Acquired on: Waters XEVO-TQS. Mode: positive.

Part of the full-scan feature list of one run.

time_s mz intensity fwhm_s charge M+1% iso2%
336 207.005 2.8e6 25 - - -
336 217.181 2.6e6 12 - - -
336 206.941 2.5e6 21 - - -
337 111.061 2.7e6 7 - - -
337 119.446 2.7e6 11 - - -
337 147.928 2.7e6 16 - - -
337 88.851 2.5e6 14 - - -
337 452.848 2.5e6 9 - - -
337 117.141 2.2e6 22 - - -
337 202.908 2.1e6 9 - - -
338 149.464 3.8e6 29 - - -
338 256.481 3.6e6 9 - - -
338 142.935 2.9e6 21 - - -
338 142.871 2.7e6 13 - - -
338 452.656 2.5e6 8 - - -
338 178.970 2.4e6 16 - - -
338 256.801 2.3e6 9 - - -
338 134.487 1.9e6 5 - - -
338 260.705 1.9e6 8 - - -
339 190.171 2.8e6 11 - - -
339 175.578 2.5e6 12 - - -
339 172.570 2.4e6 12 - - -
339 133.143 2.4e6 6 - - -
339 89.043 2.3e6 12 - - -
340 128.086 3.0e6 15 - - -
340 142.743 2.9e6 19 - - -
340 116.565 2.7e6 17 - - -
340 192.219 2.7e6 10 - - -
340 191.707 2.5e6 7 - - -
341 122.070 2.9e6 12 - - -
341 131.735 2.6e6 8 - - -
341 189.083 2.3e6 9 - - -
341 142.807 2.2e6 8 - - -
341 288.547 2.0e6 6 - - -
341 217.309 1.9e6 6 - - -
342 174.298 3.3e6 5 - - -
342 148.312 2.3e6 17 - - -
342 260.513 1.9e6 7 - - -
343 130.134 3.8e6 30 - - -
343 194.780 3.3e6 34 - - -
343 256.929 3.2e6 18 - - -
343 216.605 3.0e6 45 - - -
343 256.673 2.9e6 18 - - -
343 139.799 2.9e6 4 - - -
343 128.022 2.5e6 9 - - -
343 256.737 2.5e6 13 - - -
343 194.908 2.1e6 9 - - -
343 165.081 1.8e6 6 - - -
344 740.167 3.7e6 6 - - -
344 740.103 3.6e6 6 - - -
344 189.595 3.4e6 69 - - -
344 191.899 3.0e6 100 - - -
344 137.495 2.6e6 10 - - -
344 88.787 2.0e6 25 - - -
345 666.881 2.3e6 4 - - -
345 88.531 1.9e6 9 - - -
346 139.159 3.2e6 19 - - -
346 666.497 3.0e6 4 - - -
346 666.433 3.0e6 5 - - -
346 189.531 3.0e6 12 - - -
346 132.567 2.9e6 33 - - -
346 192.795 2.8e6 11 - - -
346 257.057 2.7e6 10 - - -
346 139.863 2.5e6 17 - - -
346 739.655 2.5e6 4 - - -
346 134.807 2.5e6 9 - - -
346 161.945 2.2e6 9 - - -
346 195.164 2.0e6 23 - - -
346 175.450 2.0e6 14 - - -
347 121.942 3.5e6 37 - - -
347 121.622 2.9e6 26 - - -
347 137.815 2.9e6 20 - - -
347 288.931 2.9e6 19 - - -
347 665.601 2.8e6 5 - - -
347 138.071 2.7e6 9 - - -
347 135.063 2.7e6 9 - - -
347 127.702 2.4e6 11 - - -
347 75.346 2.4e6 14 - - -
347 147.800 2.2e6 12 - - -
347 124.630 2.1e6 11 - - -
348 256.801 3.2e6 22 - - -
348 117.141 2.9e6 7 - - -
348 288.803 2.6e6 19 - - -
348 121.814 2.6e6 22 - - -
348 159.321 2.5e6 12 - - -
348 137.879 2.2e6 11 - - -
348 178.906 1.9e6 8 - - -
349 147.608 3.0e6 5 - - -
349 130.070 2.8e6 10 - - -
349 194.972 2.6e6 42 - - -
349 130.262 2.6e6 12 - - -
349 137.751 2.3e6 13 - - -
349 164.953 2.3e6 11 - - -
350 121.878 3.0e6 56 - - -
350 129.942 2.7e6 29 - - -
350 86.867 2.6e6 8 - - -
350 128.150 2.4e6 9 - - -
350 116.501 2.3e6 8 - - -
350 134.871 2.2e6 15 - - -
350 217.245 2.0e6 12 - - -
351 116.693 2.8e6 37 - - -
351 206.749 2.6e6 14 - - -
351 288.867 2.5e6 5 - - -
351 207.005 2.4e6 8 - - -
352 191.643 3.3e6 39 - - -
352 117.013 3.2e6 30 - - -
352 117.077 3.0e6 59 - - -
352 122.070 2.8e6 8 - - -
352 133.143 2.8e6 9 - - -
352 124.822 2.1e6 9 - - -
353 116.949 2.8e6 20 - - -
353 125.014 2.7e6 17 - - -
353 99.220 2.7e6 33 - - -
353 120.470 2.4e6 16 - - -
353 189.467 2.3e6 21 - - -
354 122.134 3.1e6 43 - - -
354 175.578 2.7e6 6 - - -
354 178.010 2.4e6 12 - - -
354 190.299 2.4e6 6 - - -
354 300.580 2.3e6 9 - - -
354 128.022 2.3e6 6 - - -
354 124.950 2.1e6 7 - - -
355 122.006 3.4e6 55 - - -
355 143.063 3.1e6 29 - - -
355 119.446 2.8e6 19 - - -
355 129.558 2.6e6 11 - - -
355 134.999 2.4e6 5 - - -
355 125.078 2.3e6 8 - - -
355 206.621 2.0e6 4 - - -
356 149.528 3.5e6 128 - - -
356 177.306 3.3e6 20 - - -
356 137.943 2.7e6 15 - - -
356 178.842 2.3e6 8 - - -
356 256.993 2.3e6 11 - - -
356 256.609 2.0e6 9 - - -
356 140.055 2.0e6 9 - - -
356 202.908 1.9e6 7 - - -
357 256.545 3.3e6 21 - - -
357 139.735 3.3e6 17 - - -
357 189.979 3.3e6 111 - - -
357 121.238 3.0e6 49 - - -
357 139.223 2.9e6 18 - - -
357 240.031 2.8e6 11 - - -
357 288.675 2.8e6 15 - - -
357 238.687 2.6e6 8 - - -
357 189.403 2.6e6 26 - - -
357 178.138 2.4e6 8 - - -
357 289.059 2.2e6 15 - - -
357 147.736 2.2e6 8 - - -
358 192.155 3.5e6 62 - - -
358 172.570 3.3e6 12 - - -
358 142.871 2.8e6 20 - - -
358 288.291 2.6e6 10 - - -
358 143.127 2.4e6 14 - - -
358 194.908 2.2e6 15 - - -
359 175.962 3.8e6 120 - - -
359 192.219 3.5e6 19 - - -
359 710.341 3.5e6 4 - - -
359 175.386 3.0e6 6 - - -
359 132.759 2.9e6 47 - - -
359 142.743 2.8e6 21 - - -
359 75.346 2.7e6 7 - - -
359 142.551 2.5e6 18 - - -
359 183.835 1.8e6 5 - - -
360 163.417 2.8e6 39 - - -
360 117.141 2.7e6 6 - - -
360 120.534 2.5e6 18 - - -
361 288.355 3.2e6 22 - - -
361 127.830 3.1e6 48 - - -
361 129.686 2.4e6 8 - - -
361 177.818 2.4e6 10 - - -
361 218.397 2.3e6 12 - - -
362 189.851 3.6e6 152 - - -
362 142.935 3.5e6 49 - - -
362 191.899 3.4e6 38 - - -
362 288.995 3.0e6 23 - - -
362 191.579 2.8e6 23 - - -
362 227.358 2.8e6 41 - - -
362 226.526 2.6e6 15 - - -
362 88.723 2.5e6 10 - - -
362 130.070 2.4e6 6 - - -
363 191.707 3.2e6 18 - - -
363 133.015 3.2e6 21 - - -
363 130.006 3.1e6 41 - - -
363 202.716 2.5e6 17 - - -
363 131.735 2.5e6 12 - - -
363 131.991 2.2e6 18 - - -
364 256.481 3.2e6 30 - - -
364 150.296 2.9e6 49 - - -
365 121.686 3.1e6 21 - - -
365 216.669 3.0e6 33 - - -
365 138.455 2.9e6 28 - - -
365 134.679 2.9e6 26 - - -
365 190.235 2.8e6 13 - - -
365 142.615 2.7e6 43 - - -
365 129.878 2.7e6 54 - - -
365 177.370 2.3e6 6 - - -
365 164.313 2.3e6 15 - - -
366 119.510 3.6e6 42 - - -
366 256.865 2.6e6 46 - - -
